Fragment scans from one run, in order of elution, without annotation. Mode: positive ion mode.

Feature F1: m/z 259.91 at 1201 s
```text
58.84 4
65.68 4
84.63 3
93.52 4
118.32 7
119.33 4
120.29 3
134.20 3
146.12 43
147.12 11
158.06 6
160.06 6
162.03 3
173.96 4
174.97 10
180.97 3
187.92 6
259.91 100
```

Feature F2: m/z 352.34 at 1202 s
```text
61.75 11
81.51 30
81.58 100
91.46 14
94.48 53
97.53 14
101.44 12
122.28 21
141.20 12
150.13 30
165.07 38
180.96 12
193.95 49
194.93 10
282.07 10
284.70 10
315.10 11
352.32 13
```

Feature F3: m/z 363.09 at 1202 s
```text
81.51 6
83.49 4
91.46 100
151.13 6
156.96 5
158.95 40
174.04 5
186.96 4
188.00 7
190.96 5
207.93 7
221.89 6
226.70 20
234.88 8
289.90 4
347.27 5
```

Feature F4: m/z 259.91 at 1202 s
```text
117.32 3
118.32 6
119.32 3
127.28 2
130.23 9
131.15 2
133.20 2
135.14 3
142.15 3
146.12 18
147.12 13
158.05 2
169.02 3
174.97 12
175.96 3
193.22 4
259.91 100
260.19 4
```

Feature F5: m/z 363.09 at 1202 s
```text
91.46 100
105.43 6
108.38 4
143.15 8
157.09 6
158.95 23
168.92 5
184.75 5
202.88 4
226.71 18
236.86 6
290.96 3
294.96 6
363.34 11
363.49 5
```

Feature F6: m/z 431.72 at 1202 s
```text
59.82 11
65.68 11
91.46 100
91.57 7
92.29 6
92.45 11
97.35 9
101.46 10
103.43 11
120.32 10
134.24 10
158.95 86
189.00 6
224.70 6
226.71 20
430.11 10
432.02 7
432.06 12
```

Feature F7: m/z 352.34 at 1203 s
```text
45.88 12
59.79 10
61.75 40
79.61 9
81.58 100
83.49 14
91.46 46
94.48 13
101.43 10
108.38 27
113.37 10
131.25 14
150.12 13
156.95 14
165.03 10
165.07 27
193.95 91
209.90 11
```

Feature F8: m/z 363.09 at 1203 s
```text
91.46 100
153.11 4
156.95 4
158.95 23
226.71 10
227.71 2
330.24 4
334.29 4
363.33 2
363.42 6
363.46 5
```

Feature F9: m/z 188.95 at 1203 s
```text
55.84 2
82.59 3
86.58 2
89.53 9
91.53 5
116.32 4
118.31 3
118.32 10
120.29 2
131.22 3
135.25 3
142.16 3
143.15 3
143.19 4
170.01 4
171.01 21
172.01 5
188.95 100
```

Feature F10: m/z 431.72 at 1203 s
```text
67.70 8
91.46 100
101.47 8
143.02 5
147.14 8
156.95 17
157.95 9
158.95 57
172.03 6
224.70 5
226.71 32
226.72 8
227.71 6
295.84 3
358.39 3
385.60 4
430.10 19
432.11 4
```

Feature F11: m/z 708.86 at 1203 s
```text
57.84 8
73.68 7
89.55 8
91.46 77
156.95 8
170.90 10
224.70 14
226.71 100
241.94 8
255.95 7
318.13 8
363.10 8
385.26 7
429.69 8
480.86 7
566.29 7
621.52 8
680.66 8
```

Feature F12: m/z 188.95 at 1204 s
```text
69.74 3
83.60 4
83.63 3
89.53 4
91.53 9
97.53 6
117.32 6
118.32 6
125.30 5
126.30 6
130.23 7
132.12 5
143.15 11
169.01 7
171.02 37
171.05 4
172.01 9
188.95 100
```

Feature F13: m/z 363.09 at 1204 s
```text
81.52 4
89.56 15
91.46 100
97.49 5
98.51 8
142.15 8
158.95 37
160.03 3
226.71 18
234.84 5
260.91 8
361.39 7
363.48 5
```

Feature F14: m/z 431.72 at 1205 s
```text
55.85 9
91.46 100
101.46 18
120.32 6
134.24 5
139.09 7
146.16 6
156.95 3
158.95 67
171.03 3
176.95 3
226.70 7
259.89 7
401.71 7
430.11 13
432.03 4
432.07 5
```

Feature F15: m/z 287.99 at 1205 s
```text
81.51 6
83.49 20
91.45 6
93.52 12
105.41 10
130.24 23
142.15 8
146.12 53
147.12 10
173.96 11
174.87 7
174.97 45
175.96 13
185.92 16
186.91 5
187.92 24
287.94 6
287.99 100
```

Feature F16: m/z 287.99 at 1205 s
```text
83.49 6
91.46 8
110.39 12
133.20 7
144.16 13
146.12 43
147.12 41
147.73 4
169.99 11
174.97 53
185.91 12
186.92 7
187.75 4
187.92 32
188.92 7
287.84 5
287.99 100
```

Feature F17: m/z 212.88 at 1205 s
```text
81.51 4
117.32 8
127.27 3
135.25 3
142.15 3
143.15 5
144.16 4
145.15 4
168.91 2
169.01 26
170.01 8
171.01 8
197.90 21
198.90 9
212.88 100
212.92 8
```

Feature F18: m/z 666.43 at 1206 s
```text
81.60 3
91.46 4
99.45 4
130.15 3
133.23 4
135.14 5
143.02 3
172.84 3
175.04 3
209.89 7
212.79 3
226.71 7
252.62 3
363.09 3
506.25 5
586.02 3
666.43 100
666.59 3
```

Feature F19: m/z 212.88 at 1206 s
```text
95.53 7
128.23 4
130.22 9
130.23 9
143.14 8
144.14 6
144.15 15
145.15 11
168.01 9
169.01 100
170.01 29
171.01 11
194.90 6
197.90 28
198.90 15
212.88 98
```

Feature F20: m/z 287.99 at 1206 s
```text
83.49 11
102.43 8
130.24 10
131.23 9
133.20 6
146.12 42
147.12 25
148.12 9
163.02 6
174.97 29
178.02 12
185.92 8
186.91 7
187.84 7
187.92 42
188.93 14
222.91 8
287.99 100
```

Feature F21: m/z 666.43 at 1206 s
```text
63.71 3
83.49 5
91.46 8
95.46 4
117.35 4
129.13 5
143.02 4
156.95 6
226.70 4
230.85 4
242.81 4
270.91 4
310.06 3
311.12 4
320.78 3
664.38 4
666.43 100
666.47 7
```

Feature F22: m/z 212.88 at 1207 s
```text
78.63 12
86.58 9
87.61 11
93.52 8
103.43 8
115.33 5
130.25 7
142.16 8
144.15 14
145.15 8
155.07 9
169.01 48
170.01 56
185.99 6
197.90 65
198.90 4
212.88 100
```

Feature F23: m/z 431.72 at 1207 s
```text
91.46 100
95.53 7
101.46 10
111.35 8
119.34 5
139.10 7
152.10 6
156.95 4
158.06 4
158.95 48
159.95 4
211.93 5
224.70 8
226.71 33
226.78 6
291.00 5
386.66 4
430.11 16
```

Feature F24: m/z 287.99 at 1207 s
```text
57.84 10
70.73 8
91.46 5
105.42 7
106.44 5
118.32 6
130.23 11
140.15 9
146.12 43
147.12 60
148.12 5
161.02 7
174.97 30
175.97 12
176.92 9
187.92 22
218.69 6
287.99 100
```

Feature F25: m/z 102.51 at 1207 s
```text
55.29 7
58.83 15
59.82 36
59.83 6
72.73 5
73.72 10
74.72 45
102.47 8
102.51 100
```

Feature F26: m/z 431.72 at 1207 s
```text
91.46 100
101.46 8
123.89 3
148.11 9
156.95 16
157.09 5
158.95 88
164.87 6
176.88 7
226.71 45
226.76 5
227.70 4
227.84 3
331.18 7
430.11 24
430.22 9
432.07 10
```

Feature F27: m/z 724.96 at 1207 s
```text
55.84 31
57.84 19
67.74 22
69.74 10
70.74 11
71.74 17
83.63 18
91.46 41
184.85 10
194.83 10
226.71 30
242.67 10
285.04 15
578.56 21
579.58 14
580.61 100
581.63 44
582.66 21
```

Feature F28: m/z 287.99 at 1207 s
```text
83.49 6
91.46 6
104.42 4
121.25 6
128.23 6
130.23 10
133.20 11
142.15 7
146.12 19
147.12 23
174.97 20
187.92 23
188.92 8
198.78 6
200.90 5
201.89 6
287.95 3
287.99 100
```

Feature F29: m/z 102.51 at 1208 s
```text
46.93 6
58.83 4
59.82 53
61.79 7
74.72 21
74.73 6
75.71 6
102.48 7
102.51 100
```

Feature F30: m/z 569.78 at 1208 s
```text
70.73 29
83.49 5
83.63 8
91.46 40
143.02 4
148.13 6
158.95 9
172.03 6
174.03 5
174.84 8
226.70 100
247.80 7
249.92 7
328.87 6
362.47 5
400.70 10
567.78 8
569.45 4
```

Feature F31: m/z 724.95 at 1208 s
```text
67.74 12
69.74 20
71.74 15
83.63 12
91.46 13
95.53 15
109.43 13
123.34 17
139.18 15
157.06 13
242.66 17
282.07 13
559.61 12
578.56 40
580.61 100
581.63 51
582.67 27
582.70 17
```

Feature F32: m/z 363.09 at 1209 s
```text
85.63 9
91.46 100
91.50 4
92.02 3
151.13 5
157.94 5
158.09 4
158.95 63
164.88 4
183.97 6
202.93 7
226.70 19
235.79 3
276.95 5
347.29 3
361.35 4
363.42 4
363.44 5
```

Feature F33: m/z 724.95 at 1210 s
```text
55.84 17
57.84 10
69.74 11
83.63 17
90.55 13
91.45 18
95.53 19
109.43 13
156.95 19
238.98 15
297.85 11
429.68 10
578.56 19
579.58 16
580.61 100
581.64 88
582.67 25
583.70 10
```

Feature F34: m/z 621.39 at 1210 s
```text
91.45 6
149.06 2
158.95 4
177.01 5
229.73 3
234.88 2
276.95 5
296.05 4
318.84 4
322.18 6
344.89 4
347.04 5
369.30 5
433.08 4
437.25 3
619.45 3
621.27 3
621.39 100
```

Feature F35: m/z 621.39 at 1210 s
```text
81.64 4
91.46 10
146.12 5
156.96 4
174.88 4
193.95 7
226.70 3
226.71 2
233.88 3
242.68 5
271.99 4
274.85 3
387.61 5
549.87 3
574.35 4
621.35 6
621.39 100
621.51 3
```

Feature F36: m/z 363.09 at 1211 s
```text
91.46 100
92.45 6
107.42 5
113.39 6
151.13 6
157.95 7
158.95 30
195.92 9
226.70 14
227.71 7
229.24 5
292.98 5
303.04 6
339.20 4
361.32 9
361.47 6
363.42 5
```

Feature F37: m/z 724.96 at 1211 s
```text
55.84 24
67.74 11
69.74 11
69.75 8
71.74 11
95.53 13
111.39 10
143.02 8
226.71 13
242.67 15
265.01 14
282.05 9
526.45 9
578.56 12
579.57 18
580.62 100
581.64 47
582.67 29
```

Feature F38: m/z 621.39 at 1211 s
```text
55.84 2
91.46 4
133.23 3
172.03 3
178.01 2
196.94 2
198.67 2
216.69 3
218.68 3
226.70 2
230.87 2
343.11 2
392.73 2
458.50 2
484.66 2
529.49 2
621.39 100
621.51 2
```

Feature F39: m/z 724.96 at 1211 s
```text
55.84 20
65.68 11
81.64 14
91.45 19
96.52 13
107.43 13
143.02 11
155.02 10
175.97 10
226.71 22
242.67 18
282.06 15
552.06 19
578.56 13
580.61 100
581.64 37
582.67 20
583.69 11
```

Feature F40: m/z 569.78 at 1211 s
```text
89.55 7
91.46 63
112.42 7
133.14 9
134.24 7
156.95 13
158.95 21
177.04 7
184.86 7
216.68 6
226.71 100
226.79 7
244.86 7
417.57 10
429.69 6
526.51 6
568.26 6
569.44 7
```

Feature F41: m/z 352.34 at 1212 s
```text
55.85 12
61.75 34
69.74 15
81.51 74
81.58 100
82.58 14
91.45 34
94.48 48
109.38 12
113.37 13
122.29 13
136.17 11
156.95 20
165.07 26
166.06 16
193.95 50
194.95 22
216.69 19
```

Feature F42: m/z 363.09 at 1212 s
```text
91.46 100
92.45 4
115.33 4
151.13 3
158.95 33
174.98 2
220.88 4
226.70 19
289.01 2
301.00 4
```

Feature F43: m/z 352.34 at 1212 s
```text
61.75 12
81.51 27
81.58 100
82.58 5
91.46 16
94.48 28
99.44 6
108.38 11
121.29 5
122.28 9
131.25 6
150.12 11
156.95 12
158.95 8
165.07 27
193.43 4
193.95 57
194.95 6
```

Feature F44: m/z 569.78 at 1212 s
```text
56.84 7
81.52 4
91.46 40
95.53 8
141.05 5
156.95 10
158.95 16
169.13 7
224.70 6
226.70 100
228.71 5
328.14 5
375.19 5
377.58 4
425.12 3
534.61 3
568.25 4
569.44 5
```

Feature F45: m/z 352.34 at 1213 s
```text
61.75 21
73.68 9
81.51 16
81.58 100
82.58 7
85.58 8
91.46 12
94.48 13
95.48 10
113.38 12
122.28 8
150.12 18
165.07 10
177.02 8
193.94 34
194.94 8
209.90 9
238.89 10
```

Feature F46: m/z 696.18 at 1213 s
```text
55.84 33
71.74 12
79.64 9
81.51 9
81.63 9
83.50 10
87.62 10
91.46 19
97.53 18
121.34 9
156.95 12
216.70 20
226.71 28
238.98 9
281.05 11
552.05 100
553.07 29
696.14 11
```

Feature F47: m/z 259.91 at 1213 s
```text
91.53 4
103.43 4
130.23 10
146.12 31
147.12 10
148.12 3
169.99 5
174.97 13
175.41 3
187.92 16
188.92 6
259.91 100
```

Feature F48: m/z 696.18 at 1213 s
```text
57.85 7
71.74 8
81.51 7
91.46 18
95.53 13
101.46 10
156.95 11
177.01 9
194.79 7
216.70 15
224.70 12
226.70 27
283.06 8
438.06 8
552.05 100
553.07 19
554.09 10
696.13 8
```

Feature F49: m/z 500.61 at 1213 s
```text
91.46 72
127.34 6
133.23 7
135.23 6
158.12 4
158.95 45
159.95 8
162.10 6
177.05 7
222.88 5
226.71 100
226.79 7
227.71 18
277.85 6
391.70 6
440.22 6
442.25 6
484.78 6
```

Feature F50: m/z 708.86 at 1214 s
```text
69.74 6
91.46 95
95.48 6
129.23 5
133.13 6
133.23 7
156.96 7
158.95 9
216.69 7
224.70 13
226.71 100
290.72 6
292.74 8
326.84 6
347.30 6
363.09 24
622.55 6
708.64 7
```

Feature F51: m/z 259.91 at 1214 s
```text
103.43 3
115.34 3
130.23 3
133.13 3
133.20 2
133.75 2
136.20 4
146.12 23
147.12 8
154.09 2
167.02 2
174.97 14
175.97 3
187.92 6
188.93 4
201.89 2
259.91 100
259.95 2
```

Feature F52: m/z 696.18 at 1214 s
```text
55.84 12
57.84 12
67.74 12
71.74 12
89.56 20
91.46 10
95.53 10
97.53 11
136.25 10
146.14 12
157.95 12
216.69 19
224.70 20
226.71 39
264.68 11
552.05 100
553.07 27
696.37 14
```

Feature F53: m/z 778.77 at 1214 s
```text
57.84 9
81.58 8
91.46 100
121.20 9
156.95 18
174.84 8
194.83 76
226.71 61
227.71 8
233.64 10
295.83 9
306.72 7
306.97 10
363.10 13
407.37 8
567.99 7
579.58 11
778.65 7
```

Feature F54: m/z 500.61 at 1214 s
```text
90.55 16
91.46 83
129.13 4
145.99 8
156.08 8
156.95 5
158.95 50
160.94 4
226.71 100
226.73 6
228.25 4
230.91 10
242.84 7
293.98 5
294.75 5
499.11 8
500.22 5
```

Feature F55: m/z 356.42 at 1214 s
```text
61.75 10
63.73 7
83.49 10
92.53 6
101.44 8
130.23 10
144.16 5
158.05 6
159.05 79
160.05 15
160.09 5
172.00 100
173.00 16
183.95 5
185.95 20
218.79 6
256.92 5
356.42 96
```

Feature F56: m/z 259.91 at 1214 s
```text
95.53 6
118.32 8
120.32 4
130.23 7
131.22 3
132.24 5
133.20 4
146.12 25
146.56 3
147.12 30
148.12 9
160.06 4
173.96 5
174.97 21
175.97 5
187.92 11
213.91 6
259.91 100
```

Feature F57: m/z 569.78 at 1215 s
```text
69.74 5
91.46 59
92.45 4
133.23 10
156.95 9
158.95 31
175.97 8
189.96 5
200.97 5
224.70 13
226.71 100
227.70 11
292.74 4
327.17 4
382.47 9
524.43 4
536.64 5
569.45 7
```

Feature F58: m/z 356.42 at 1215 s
```text
57.84 11
61.75 11
62.74 5
83.49 9
91.46 4
99.47 9
101.43 4
115.34 10
130.23 5
145.12 5
147.12 4
159.05 72
160.05 5
171.99 76
173.00 13
185.95 8
255.92 4
356.42 100
```

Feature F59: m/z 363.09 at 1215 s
```text
87.56 9
91.46 100
133.23 10
151.13 7
157.94 7
158.95 82
207.90 10
226.71 6
227.71 5
288.97 6
289.95 3
294.97 5
```

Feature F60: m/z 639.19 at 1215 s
```text
69.74 12
91.46 82
95.53 8
156.95 8
158.95 46
224.70 8
226.71 100
226.75 7
227.71 9
228.74 10
264.92 9
267.73 9
294.76 7
304.79 7
363.09 16
435.74 9
495.02 18
496.03 8
```

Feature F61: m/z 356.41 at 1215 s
```text
61.75 4
68.69 3
84.62 3
92.53 4
99.47 4
100.47 5
113.37 4
130.23 10
156.95 4
158.05 4
159.05 42
160.05 6
171.99 52
173.00 6
185.95 7
213.89 3
282.96 3
356.42 100
```

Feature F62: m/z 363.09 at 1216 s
```text
91.46 100
91.48 7
111.39 4
121.32 7
144.07 3
151.13 6
156.14 4
158.95 50
193.95 5
226.71 16
231.86 4
361.39 7
361.52 7
363.39 10
363.49 4
```

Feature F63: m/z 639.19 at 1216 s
```text
91.46 60
95.53 8
156.95 6
158.95 23
165.07 6
222.66 5
224.70 5
225.83 6
226.71 100
226.92 5
227.71 9
235.66 6
242.66 7
363.09 10
495.01 12
601.88 6
622.36 5
638.85 5
```

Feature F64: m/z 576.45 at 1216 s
```text
81.51 2
95.48 2
133.23 3
174.94 2
184.85 3
188.95 3
193.95 2
210.92 2
217.88 3
224.70 2
234.64 3
238.91 2
242.67 3
244.69 3
461.56 3
530.64 2
576.45 100
576.54 3
```

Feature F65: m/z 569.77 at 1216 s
```text
89.55 15
91.46 52
97.53 11
113.43 7
133.23 13
156.95 10
158.95 31
177.01 10
184.98 8
224.69 7
226.71 100
284.02 7
294.76 7
327.15 8
497.05 8
536.13 7
568.23 9
569.44 11
```

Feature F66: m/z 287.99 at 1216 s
```text
81.51 6
83.49 7
91.45 7
116.34 10
120.29 15
122.29 6
129.23 10
142.16 6
146.12 22
147.12 32
158.09 6
160.05 6
174.97 15
185.92 7
186.91 8
187.92 28
199.92 7
287.99 100
```

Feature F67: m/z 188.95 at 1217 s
```text
52.84 13
77.64 12
91.53 13
104.32 12
116.32 29
116.33 15
117.32 18
118.32 18
128.23 14
141.15 12
142.15 16
144.15 16
169.01 29
170.01 18
171.01 51
171.99 12
172.01 10
188.95 100
```

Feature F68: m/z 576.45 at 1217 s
```text
131.23 3
142.16 2
150.13 4
165.01 2
175.97 4
176.95 2
209.91 3
226.70 3
242.66 3
243.68 2
264.68 3
275.93 3
347.32 3
437.22 4
519.29 2
576.37 4
576.45 100
576.66 4
```

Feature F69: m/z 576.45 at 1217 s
```text
81.51 2
92.45 2
111.43 3
140.17 2
184.75 2
204.99 2
216.70 2
218.69 2
223.90 2
226.70 2
231.84 2
234.64 2
234.73 2
276.67 2
306.97 2
540.71 2
576.34 4
576.45 100
```

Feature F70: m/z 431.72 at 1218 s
```text
91.46 94
92.45 3
101.46 12
155.11 3
158.95 100
159.95 3
164.87 3
190.87 3
226.71 64
227.71 3
228.71 5
258.89 2
289.06 2
294.75 2
411.88 2
430.10 17
431.34 2
432.08 3
```

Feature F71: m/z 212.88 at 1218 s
```text
93.52 10
117.33 5
129.23 6
132.22 14
143.14 17
143.92 4
144.14 6
144.15 15
151.01 9
155.07 18
169.01 91
170.01 47
170.64 4
171.01 15
181.97 8
197.90 27
212.88 100
212.92 7
```

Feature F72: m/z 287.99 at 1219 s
```text
83.49 7
128.24 6
130.20 8
146.12 33
147.12 16
148.12 17
160.05 3
173.96 9
174.95 6
174.97 45
175.81 4
183.94 9
185.91 9
186.91 6
187.92 28
197.90 7
287.99 100
288.02 7
```

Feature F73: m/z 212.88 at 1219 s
```text
115.34 2
118.32 4
119.33 4
140.15 5
141.15 3
142.15 2
144.14 2
144.16 2
155.07 6
168.01 4
169.01 18
170.01 33
172.02 4
183.86 3
194.95 4
197.90 26
198.90 4
212.88 100
```

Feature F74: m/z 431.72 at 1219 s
```text
55.84 6
91.46 100
93.44 8
101.46 6
106.42 6
123.33 5
156.95 5
158.95 52
160.99 4
182.87 5
193.94 5
226.71 20
227.71 8
234.85 8
246.87 7
332.21 5
430.10 15
432.06 11
```

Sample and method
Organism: Pseudomonas aeruginosa
Instrument: timsTOF Pro
Preparation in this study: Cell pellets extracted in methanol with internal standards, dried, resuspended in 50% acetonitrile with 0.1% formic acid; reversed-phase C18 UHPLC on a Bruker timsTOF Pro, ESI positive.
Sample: strain: isolate MHH16050; medium: LB medium; method: reversed-phase C18 LC-MS, ESI positive, timsTOF Pro; extract: methanol; time: grown to OD600 about 2; material: bacterial cell pellet
Dataset: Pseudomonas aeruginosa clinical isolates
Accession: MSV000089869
